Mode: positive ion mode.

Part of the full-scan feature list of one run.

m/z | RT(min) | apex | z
176.890 | 0.85 | 3.2e1 | -
131.056 | 0.85 | 8.2e1 | -
120.070 | 0.85 | 5.9e1 | -
298.981 | 0.85 | 5.1e1 | -
388.885 | 0.86 | 3.6e1 | -
203.052 | 0.87 | 4.4e1 | -
104.075 | 0.91 | 4.6e1 | -
652.178 | 0.93 | 8.6e1 | -
109.034 | 0.93 | 7.8e1 | -
666.126 | 0.93 | 6.3e1 | -
115.043 | 0.93 | 4.2e1 | -
883.193 | 0.93 | 3.7e1 | -
253.064 | 0.93 | 3.5e1 | -
261.035 | 0.94 | 7.5e1 | -
146.096 | 0.94 | 7.3e1 | -
136.064 | 0.94 | 7.3e1 | -
279.035 | 0.94 | 7.3e1 | -
152.058 | 0.94 | 4.3e1 | -
1921.949 | 0.94 | 3.0e1 | -
433.156 | 0.94 | 2.8e1 | -
478.124 | 0.94 | 2.8e1 | -
1578.339 | 0.95 | 7.2e1 | 1
712.141 | 0.95 | 6.2e1 | -
1579.860 | 0.95 | 5.8e1 | -
381.523 | 0.95 | 4.5e1 | -
1227.252 | 0.95 | 4.2e1 | -
418.140 | 0.95 | 3.6e1 | -
697.174 | 0.95 | 3.5e1 | -
713.136 | 0.95 | 2.7e1 | -
1125.216 | 0.95 | 2.5e1 | -
576.066 | 0.96 | 7.9e1 | -
381.627 | 0.96 | 7.7e1 | -
382.286 | 0.96 | 4.7e1 | -
106.054 | 0.96 | 4.1e1 | -
525.624 | 0.96 | 3.5e1 | -
576.054 | 0.96 | 5.7e1 | 1
185.008 | 0.96 | 5.0e1 | -
837.056 | 0.96 | 4.3e1 | -
558.057 | 0.96 | 4.1e1 | -
354.088 | 0.96 | 3.6e1 | -
1550.198 | 0.96 | 2.3e1 | -
1543.212 | 0.97 | 7.7e1 | -
1139.133 | 0.97 | 6.9e1 | -
455.082 | 0.97 | 4.4e1 | -
265.011 | 0.97 | 3.4e1 | -
264.014 | 0.97 | 2.8e1 | -
184.071 | 0.97 | 2.1e1 | -
149.066 | 0.97 | 2.0e1 | -
1201.135 | 0.98 | 8.2e1 | -
280.933 | 0.98 | 4.9e1 | -
499.086 | 0.98 | 3.8e1 | -
518.968 | 0.99 | 4.0e1 | -
1582.140 | 0.99 | 2.2e1 | -
1202.120 | 1.00 | 4.6e1 | -
861.054 | 1.00 | 4.4e1 | -
175.116 | 1.00 | 4.0e1 | -
783.147 | 1.00 | 2.5e1 | -
210.943 | 1.00 | 2.2e1 | -
843.079 | 1.01 | 3.9e1 | -
133.060 | 1.01 | 2.8e1 | -
1240.088 | 1.01 | 2.3e1 | -
643.099 | 1.01 | 2.1e1 | -
805.119 | 1.01 | 5.5e1 | -
776.052 | 1.01 | 5.3e1 | -
845.078 | 1.01 | 1.5e1 | -
448.142 | 1.02 | 7.2e1 | -
1543.194 | 1.02 | 5.3e1 | -
874.005 | 1.02 | 2.3e1 | -
707.158 | 1.03 | 7.3e1 | -
739.104 | 1.03 | 6.8e1 | -
777.060 | 1.03 | 4.3e1 | -
1551.144 | 1.03 | 1.7e1 | -
149.063 | 1.03 | 1.5e1 | -
493.977 | 1.04 | 2.4e1 | -
775.068 | 1.05 | 4.3e1 | -
994.972 | 1.05 | 1.4e1 | -
739.094 | 1.06 | 6.6e1 | -
837.071 | 1.06 | 6.5e1 | -
396.021 | 1.06 | 6.1e1 | 1
576.055 | 1.06 | 5.4e1 | -
261.029 | 1.06 | 4.9e1 | -
354.088 | 1.06 | 2.6e1 | -
433.000 | 1.06 | 2.5e1 | -
839.079 | 1.06 | 2.2e1 | -
293.052 | 1.07 | 2.0e1 | -
776.060 | 1.07 | 3.3e1 | -
494.985 | 1.08 | 4.1e1 | -
102.059 | 1.08 | 2.5e1 | -
265.009 | 1.09 | 2.3e1 | -
367.986 | 1.09 | 1.5e1 | -
116.037 | 1.09 | 1.4e1 | -
486.014 | 1.10 | 2.0e1 | -
553.010 | 1.11 | 1.4e1 | -
396.014 | 1.12 | 6.4e1 | -
175.124 | 1.12 | 1.9e1 | -
133.066 | 1.13 | 1.6e1 | -
516.981 | 1.15 | 4.3e1 | -
324.000 | 1.15 | 2.2e1 | -
261.031 | 1.17 | 2.6e1 | -
129.022 | 1.18 | 1.6e1 | -
145.050 | 1.19 | 2.8e1 | -
489.164 | 1.19 | 2.4e1 | -
115.040 | 1.20 | 1.7e1 | -
106.051 | 1.20 | 1.7e1 | -
544.106 | 1.20 | 1.7e1 | -
147.074 | 1.21 | 4.1e1 | -
576.067 | 1.21 | 2.1e1 | -
325.029 | 1.22 | 7.2e1 | -
362.984 | 1.22 | 4.4e1 | -
837.072 | 1.22 | 2.9e1 | -
720.022 | 1.22 | 2.5e1 | -
432.142 | 1.22 | 1.5e1 | -
276.110 | 1.23 | 6.7e1 | -
396.022 | 1.23 | 5.7e1 | -
165.054 | 1.23 | 2.9e1 | -
721.024 | 1.23 | 2.3e1 | -
494.987 | 1.24 | 3.3e1 | -
489.156 | 1.24 | 2.1e1 | -
366.091 | 1.24 | 1.5e1 | -
138.055 | 1.24 | 1.5e1 | -
837.052 | 1.25 | 2.8e1 | 1
397.016 | 1.26 | 4.2e1 | -
739.109 | 1.27 | 2.6e1 | -
275.986 | 1.28 | 6.7e1 | -
738.088 | 1.28 | 3.4e1 | -
367.074 | 1.28 | 1.7e1 | -
776.069 | 1.29 | 1.5e1 | -
277.096 | 1.29 | 7.5e1 | -
128.955 | 1.30 | 1.7e1 | -
174.074 | 1.31 | 1.7e1 | -
189.039 | 1.31 | 1.5e1 | -
486.090 | 1.32 | 4.6e1 | -
461.184 | 1.32 | 2.5e1 | -
325.102 | 1.32 | 2.3e1 | -
744.047 | 1.32 | 2.2e1 | -
136.063 | 1.33 | 7.8e1 | -
217.125 | 1.33 | 7.5e1 | -
152.057 | 1.33 | 7.0e1 | -
130.091 | 1.33 | 3.3e1 | -
706.136 | 1.33 | 3.2e1 | -
157.014 | 1.33 | 2.7e1 | -
124.043 | 1.34 | 4.9e1 | -
275.982 | 1.34 | 2.8e1 | -
589.028 | 1.35 | 3.1e1 | -
141.963 | 1.36 | 2.7e1 | -
157.018 | 1.36 | 2.4e1 | -
544.042 | 1.36 | 2.4e1 | -
230.988 | 1.36 | 2.4e1 | -
115.045 | 1.36 | 1.7e1 | -
158.963 | 1.37 | 1.8e1 | -
139.008 | 1.38 | 3.8e1 | -
175.024 | 1.39 | 2.5e1 | -
277.024 | 1.40 | 4.4e1 | -
129.019 | 1.40 | 3.8e1 | -
151.062 | 1.40 | 1.6e1 | -
269.963 | 1.41 | 2.3e1 | -
113.967 | 1.41 | 1.7e1 | -
104.059 | 1.42 | 4.5e1 | -
407.980 | 1.42 | 2.2e1 | -
102.060 | 1.42 | 1.6e1 | -
111.013 | 1.42 | 1.5e1 | -
152.062 | 1.43 | 1.8e1 | -
419.939 | 1.44 | 2.5e1 | -
544.040 | 1.45 | 1.8e1 | -
308.082 | 1.45 | 1.6e1 | -
118.092 | 1.46 | 1.8e1 | -
589.036 | 1.47 | 3.4e1 | -
243.984 | 1.47 | 1.8e1 | -
130.972 | 1.47 | 1.5e1 | -
449.951 | 1.49 | 6.2e1 | -
143.035 | 1.49 | 5.0e1 | -
462.955 | 1.49 | 4.5e1 | -
451.954 | 1.49 | 2.0e1 | -
601.025 | 1.49 | 1.7e1 | -
113.028 | 1.50 | 6.2e1 | -
227.013 | 1.50 | 5.2e1 | -
141.021 | 1.50 | 4.1e1 | -
405.959 | 1.50 | 3.6e1 | -
544.034 | 1.50 | 2.0e1 | -
396.005 | 1.50 | 1.4e1 | -
247.121 | 1.51 | 3.9e1 | -
406.996 | 1.51 | 2.0e1 | -
442.947 | 1.51 | 1.5e1 | -
409.002 | 1.51 | 7.8e1 | -
588.025 | 1.51 | 3.0e1 | -
452.954 | 1.51 | 2.1e1 | -
408.995 | 1.52 | 8.2e1 | -
111.011 | 1.52 | 6.3e1 | -
157.015 | 1.52 | 5.4e1 | -
321.984 | 1.53 | 1.9e1 | -
248.019 | 1.54 | 2.6e1 | -
187.104 | 1.54 | 2.1e1 | -
189.035 | 1.55 | 1.5e1 | -
256.121 | 1.56 | 2.4e1 | -
188.092 | 1.56 | 1.5e1 | -
229.149 | 1.56 | 6.6e1 | -
113.970 | 1.56 | 2.4e1 | -
201.955 | 1.56 | 2.0e1 | -
589.044 | 1.58 | 2.3e1 | -
113.967 | 1.60 | 2.3e1 | -
228.962 | 1.63 | 4.2e1 | -
256.119 | 1.64 | 3.9e1 | -
228.966 | 1.64 | 3.2e1 | -
524.168 | 1.64 | 3.0e1 | -
128.954 | 1.71 | 2.7e1 | -
275.988 | 1.71 | 2.6e1 | -
104.111 | 1.71 | 2.1e1 | -
130.970 | 1.72 | 3.1e1 | -
113.971 | 1.73 | 2.3e1 | -
141.961 | 1.74 | 5.5e1 | -
158.964 | 1.75 | 4.4e1 | -
130.974 | 1.75 | 2.7e1 | -
121.066 | 1.76 | 2.2e1 | -
148.060 | 1.78 | 2.5e1 | -
145.936 | 1.78 | 2.0e1 | -
143.960 | 1.78 | 1.5e1 | -
645.118 | 1.80 | 7.4e1 | -
696.027 | 1.81 | 6.4e1 | -
538.096 | 1.81 | 4.0e1 | -
646.111 | 1.81 | 2.1e1 | -
172.058 | 1.81 | 2.0e1 | -
323.574 | 1.82 | 1.9e1 | -
635.157 | 1.83 | 3.6e1 | -
229.150 | 1.84 | 8.2e1 | -
205.030 | 1.86 | 6.2e1 | -
524.168 | 1.86 | 5.7e1 | -
381.064 | 1.86 | 3.6e1 | -
188.996 | 1.86 | 1.6e1 | -
147.045 | 1.87 | 7.2e1 | -
524.161 | 1.87 | 5.2e1 | -
166.059 | 1.88 | 6.0e1 | -
275.554 | 1.88 | 5.6e1 | -
298.551 | 1.88 | 4.7e1 | -
485.082 | 1.88 | 4.4e1 | -
119.054 | 1.88 | 4.1e1 | -
213.975 | 1.88 | 2.3e1 | -
539.081 | 1.88 | 2.0e1 | -
666.022 | 1.89 | 7.5e1 | 1
407.976 | 1.89 | 5.6e1 | -
152.056 | 1.89 | 3.9e1 | -
189.955 | 1.89 | 2.9e1 | -
221.089 | 1.89 | 2.7e1 | -
145.013 | 1.89 | 2.4e1 | -
241.146 | 1.89 | 7.0e1 | -
289.961 | 1.89 | 6.1e1 | -
275.006 | 1.89 | 5.5e1 | -
219.129 | 1.89 | 3.1e1 | -
379.019 | 1.89 | 2.2e1 | -
814.186 | 1.89 | 1.8e1 | -
449.201 | 1.89 | 1.6e1 | -
360.993 | 1.90 | 1.6e1 | -
247.119 | 1.91 | 3.5e1 | -
159.033 | 1.92 | 3.9e1 | -
188.052 | 1.92 | 3.5e1 | -
233.140 | 1.93 | 4.4e1 | -
142.054 | 1.93 | 3.8e1 | -
123.049 | 1.93 | 2.2e1 | -
130.973 | 1.95 | 2.7e1 | -
462.219 | 1.95 | 1.9e1 | -
252.069 | 1.96 | 1.7e1 | -
241.150 | 1.98 | 6.5e1 | -
121.069 | 1.98 | 3.1e1 | -
219.132 | 1.99 | 4.9e1 | -
141.965 | 1.99 | 4.2e1 | -
311.112 | 2.00 | 2.2e1 | -
258.134 | 2.03 | 3.4e1 | -
780.241 | 2.03 | 2.2e1 | 1
116.074 | 2.04 | 3.1e1 | -
133.107 | 2.05 | 6.0e1 | -
474.186 | 2.05 | 3.2e1 | -
613.119 | 2.05 | 1.9e1 | -
239.090 | 2.06 | 1.5e1 | -
348.060 | 2.07 | 2.2e1 | -
334.144 | 2.11 | 5.7e1 | -
184.059 | 2.11 | 4.1e1 | -
307.060 | 2.12 | 2.5e1 | -
306.023 | 2.13 | 1.6e1 | -
464.050 | 2.16 | 3.5e1 | 1
478.081 | 2.16 | 5.2e1 | -
186.959 | 2.16 | 1.9e1 | -
113.967 | 2.17 | 4.7e1 | -
130.969 | 2.17 | 4.2e1 | -
568.098 | 2.20 | 3.5e1 | -
158.962 | 2.21 | 6.8e1 | -
145.928 | 2.22 | 1.5e1 | -
241.145 | 2.22 | 1.4e1 | -
150.057 | 2.23 | 8.3e1 | -
141.961 | 2.24 | 4.6e1 | -
335.117 | 2.27 | 6.6e1 | -
336.112 | 2.27 | 1.4e1 | -
160.075 | 2.27 | 4.2e1 | -
114.973 | 2.28 | 1.6e1 | -
253.114 | 2.29 | 2.1e1 | -
141.055 | 2.29 | 2.0e1 | -
130.973 | 2.32 | 4.0e1 | -
307.070 | 2.32 | 1.7e1 | -
388.195 | 2.33 | 3.0e1 | -
389.221 | 2.33 | 1.4e1 | -
120.085 | 2.35 | 1.6e1 | -
158.963 | 2.36 | 7.7e1 | -
128.955 | 2.36 | 4.2e1 | -
179.047 | 2.36 | 2.4e1 | -
141.965 | 2.40 | 5.0e1 | -
305.108 | 2.42 | 6.4e1 | -
121.092 | 2.42 | 1.9e1 | -
321.085 | 2.43 | 4.2e1 | -
158.002 | 2.43 | 2.8e1 | -
169.051 | 2.44 | 1.6e1 | -
138.060 | 2.44 | 1.8e1 | -
186.949 | 2.45 | 1.7e1 | -
116.076 | 2.49 | 2.1e1 | -
321.028 | 2.50 | 7.0e1 | -
350.987 | 2.51 | 5.3e1 | -
279.095 | 2.51 | 4.2e1 | -
171.027 | 2.51 | 3.3e1 | -
376.152 | 2.51 | 1.6e1 | -
219.963 | 2.52 | 6.1e1 | -
131.054 | 2.55 | 6.3e1 | -
149.059 | 2.55 | 4.5e1 | -
103.060 | 2.55 | 2.8e1 | -
188.035 | 2.57 | 3.7e1 | -
141.963 | 2.57 | 3.6e1 | -
158.007 | 2.57 | 2.2e1 | -
179.067 | 2.58 | 3.7e1 | -
186.960 | 2.58 | 2.2e1 | -
195.126 | 2.58 | 2.0e1 | -
137.062 | 2.59 | 8.1e1 | -
379.136 | 2.59 | 3.2e1 | -
311.105 | 2.60 | 7.1e1 | -
434.137 | 2.60 | 5.0e1 | -
128.953 | 2.60 | 3.5e1 | -
111.024 | 2.61 | 1.4e1 | -
169.051 | 2.63 | 4.3e1 | -
370.987 | 2.64 | 3.7e1 | -
369.979 | 2.65 | 8.6e1 | -
318.178 | 2.65 | 3.8e1 | -
535.226 | 2.66 | 1.7e1 | -
130.972 | 2.66 | 4.1e1 | -
217.099 | 2.66 | 2.9e1 | -
227.096 | 2.66 | 2.7e1 | -
123.047 | 2.66 | 2.3e1 | -
165.058 | 2.67 | 3.8e1 | -
158.961 | 2.68 | 7.3e1 | -
422.131 | 2.71 | 3.5e1 | -
308.078 | 2.71 | 6.9e1 | -
173.130 | 2.73 | 3.2e1 | -
158.005 | 2.74 | 2.8e1 | -
128.956 | 2.75 | 3.7e1 | -
112.963 | 2.75 | 1.4e1 | -
158.082 | 2.76 | 1.8e1 | -
360.188 | 2.76 | 1.7e1 | -
330.984 | 2.77 | 2.4e1 | -
229.110 | 2.77 | 1.7e1 | -
130.010 | 2.77 | 1.5e1 | -
159.029 | 2.78 | 4.3e1 | -
141.962 | 2.79 | 4.4e1 | -
242.139 | 2.79 | 2.9e1 | -
111.025 | 2.81 | 2.0e1 | -
113.971 | 2.83 | 5.1e1 | -
259.034 | 2.84 | 7.1e1 | -
159.027 | 2.85 | 4.8e1 | -
186.954 | 2.87 | 2.1e1 | -
158.962 | 2.90 | 8.3e1 | -
128.954 | 2.91 | 3.7e1 | -
360.202 | 2.91 | 3.6e1 | -
213.153 | 2.91 | 1.8e1 | -
229.147 | 2.92 | 3.4e1 | -
168.065 | 2.93 | 2.1e1 | -
113.968 | 2.93 | 5.8e1 | -
335.098 | 2.93 | 4.2e1 | -
130.970 | 2.95 | 4.7e1 | -
128.956 | 2.97 | 4.2e1 | -
205.042 | 2.97 | 1.9e1 | -
111.023 | 2.99 | 1.9e1 | -
111.991 | 3.03 | 1.4e1 | -
757.135 | 3.03 | 1.4e1 | -
136.067 | 3.04 | 2.0e1 | -
128.953 | 3.06 | 3.7e1 | -
158.963 | 3.08 | 8.3e1 | -
186.957 | 3.09 | 2.8e1 | -
229.150 | 3.10 | 8.5e1 | -
229.147 | 3.10 | 8.4e1 | -
757.115 | 3.11 | 7.9e1 | -
111.023 | 3.12 | 2.1e1 | -
128.957 | 3.13 | 3.4e1 | -
158.962 | 3.14 | 7.5e1 | -
158.007 | 3.14 | 4.2e1 | -
102.018 | 3.15 | 1.8e1 | -
146.060 | 3.19 | 3.5e1 | -
190.080 | 3.20 | 2.3e1 | -
207.062 | 3.21 | 2.8e1 | -
886.155 | 3.21 | 1.8e1 | -
406.107 | 3.22 | 6.0e1 | -
237.118 | 3.25 | 6.2e1 | -
599.121 | 3.25 | 2.8e1 | -
158.963 | 3.26 | 7.5e1 | -
186.961 | 3.26 | 1.7e1 | -
727.156 | 3.27 | 5.2e1 | -
302.205 | 3.31 | 1.7e1 | -
130.009 | 3.31 | 1.5e1 | -
